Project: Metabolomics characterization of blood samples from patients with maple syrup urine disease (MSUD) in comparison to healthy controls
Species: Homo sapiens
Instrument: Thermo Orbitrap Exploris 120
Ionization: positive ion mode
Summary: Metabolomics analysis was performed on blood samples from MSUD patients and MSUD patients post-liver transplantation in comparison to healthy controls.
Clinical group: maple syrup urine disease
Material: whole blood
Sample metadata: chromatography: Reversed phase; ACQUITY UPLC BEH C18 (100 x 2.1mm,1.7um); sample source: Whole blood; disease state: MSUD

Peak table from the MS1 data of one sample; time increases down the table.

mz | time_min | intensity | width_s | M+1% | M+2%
634.4529 | 2.23 | 2.8e5 | 4 | 35 | -
161.0185 | 2.23 | 1.2e5 | 9 | - | -
83.0605 | 2.24 | 7.3e5 | 1 | - | -
87.0918 | 2.24 | 7.2e5 | 1 | - | -
128.1184 | 2.24 | 5.1e5 | 1 | - | -
99.0555 | 2.24 | 4.9e5 | 1 | - | -
111.0919 | 2.24 | 3.5e5 | 1 | - | -
97.0762 | 2.24 | 2.9e5 | 2 | - | -
101.1076 | 2.24 | 2.0e5 | 20 | - | -
113.1075 | 2.24 | 1.6e5 | 1 | - | -
123.0793 | 2.24 | 9.4e4 | 2 | - | -
125.1075 | 2.24 | 9.2e4 | 2 | - | -
730.5388 | 2.24 | 1.2e5 | 31 | - | -
654.3324 | 2.25 | 1.2e6 | 3 | 33 | 8
546.4003 | 2.25 | 3.7e5 | 3 | 28 | -
502.3741 | 2.25 | 3.5e5 | 4 | 34 | -
458.3477 | 2.25 | 3.4e5 | 4 | 32 | -
590.4267 | 2.25 | 3.2e5 | 3 | 32 | -
414.3214 | 2.25 | 1.9e5 | 4 | 26 | -
710.3950 | 2.25 | 1.6e5 | 3 | - | -
442.3528 | 2.25 | 1.5e5 | 4 | - | -
75.8186 | 2.25 | 1.3e5 | 3 | - | -
463.1307 | 2.25 | 1.2e5 | 3 | - | -
586.4529 | 2.25 | 9.2e4 | 4 | 40 | -
507.3295 | 2.25 | 9.0e4 | 3 | - | -
675.2615 | 2.25 | 1.3e5 | 3 | 34 | -
398.3265 | 2.25 | 1.1e5 | 4 | - | -
419.2768 | 2.25 | 9.2e4 | 3 | - | -
370.2951 | 2.25 | 8.9e4 | 4 | - | -
659.2879 | 2.25 | 3.9e5 | 3 | 37 | -
637.3058 | 2.25 | 3.1e5 | 3 | 39 | -
327.0791 | 2.25 | 2.3e5 | 8 | - | -
463.3031 | 2.25 | 1.0e5 | 4 | - | -
618.2472 | 2.25 | 9.4e4 | 10 | - | -
378.3214 | 2.26 | 1.0e6 | 4 | 25 | -
695.3589 | 2.26 | 3.6e5 | 3 | 36 | -
406.3527 | 2.26 | 2.9e5 | 3 | 21 | -
429.3727 | 2.26 | 2.7e5 | 9 | - | -
486.3790 | 2.26 | 1.3e5 | 4 | - | -
542.4266 | 2.26 | 1.5e5 | 4 | - | -
322.2952 | 2.27 | 2.0e5 | 4 | 18 | -
548.3009 | 2.28 | 1.6e5 | 4 | 43 | -
327.2506 | 2.28 | 1.6e5 | 4 | - | -
576.3323 | 2.28 | 6.0e5 | 3 | 38 | 8
410.3476 | 2.28 | 2.9e5 | 3 | 25 | -
366.3214 | 2.28 | 2.5e5 | 4 | 20 | -
498.4003 | 2.28 | 1.5e5 | 5 | - | -
531.2744 | 2.28 | 1.2e5 | 3 | 31 | -
243.0216 | 2.28 | 1.1e5 | 13 | - | -
550.6290 | 2.28 | 9.1e4 | 4 | 47 | -
349.2948 | 2.28 | 9.0e4 | 5 | - | -
519.3253 | 2.29 | 3.2e5 | 14 | 16 | -
523.3591 | 2.29 | 2.5e5 | 13 | - | -
454.3739 | 2.29 | 1.9e5 | 5 | - | -
305.2686 | 2.29 | 1.9e5 | 4 | - | -
371.2768 | 2.29 | 1.2e5 | 4 | - | -
311.0090 | 2.29 | 9.2e4 | 14 | - | -
453.3406 | 2.29 | 8.7e4 | 5 | - | -
450.3215 | 2.29 | 9.2e5 | 6 | - | -
427.2455 | 2.29 | 2.9e5 | 6 | - | -
422.2901 | 2.29 | 2.4e5 | 6 | 26 | -
407.2790 | 2.29 | 1.4e5 | 5 | - | -
712.4952 | 2.29 | 9.9e4 | 5 | - | -
99.0137 | 2.29 | 9.8e4 | 2 | - | -
518.3219 | 2.30 | 1.2e6 | 16 | - | -
247.1666 | 2.30 | 6.3e5 | 37 | - | -
405.2635 | 2.30 | 1.4e5 | 6 | - | -
336.3260 | 2.30 | 1.3e5 | 3 | - | -
522.3556 | 2.31 | 8.7e5 | 14 | - | -
646.4557 | 2.31 | 1.5e5 | 6 | - | -
452.3371 | 2.31 | 3.1e5 | 6 | - | -
544.3377 | 2.31 | 2.1e5 | 15 | - | -
624.4426 | 2.31 | 2.0e5 | 4 | 70 | -
594.3768 | 2.31 | 1.4e5 | 7 | - | -
429.2612 | 2.31 | 1.3e5 | 6 | - | -
352.3210 | 2.31 | 1.2e5 | 5 | - | -
113.0169 | 2.32 | 1.3e5 | 4 | - | -
689.5244 | 2.32 | 1.2e5 | 6 | - | -
89.5069 | 2.32 | 1.4e6 | 5 | - | -
131.5336 | 2.32 | 4.0e5 | 6 | - | -
109.0226 | 2.32 | 3.7e5 | 5 | - | -
140.9958 | 2.32 | 2.3e5 | 6 | - | -
111.5221 | 2.32 | 1.9e5 | 4 | - | -
141.9834 | 2.32 | 1.8e5 | 5 | - | -
195.9935 | 2.32 | 1.8e5 | 4 | - | -
646.9574 | 2.32 | 1.4e5 | 5 | - | -
118.5278 | 2.32 | 1.2e5 | 4 | - | -
296.1463 | 2.32 | 1.1e5 | 4 | - | -
167.9985 | 2.32 | 9.2e4 | 4 | - | -
668.4688 | 2.32 | 9.0e4 | 5 | 115 | -
141.9586 | 2.33 | 1.1e6 | 5 | - | -
110.5219 | 2.33 | 6.3e5 | 5 | - | -
558.4031 | 2.33 | 3.2e5 | 5 | 24 | -
602.4295 | 2.33 | 2.5e5 | 5 | 55 | -
226.0121 | 2.33 | 2.1e5 | 5 | - | -
188.9785 | 2.33 | 1.4e5 | 5 | - | -
185.9889 | 2.33 | 1.4e5 | 5 | - | -
138.9954 | 2.33 | 1.2e5 | 4 | - | -
186.9810 | 2.33 | 9.6e5 | 6 | - | -
159.9692 | 2.33 | 3.8e5 | 5 | - | -
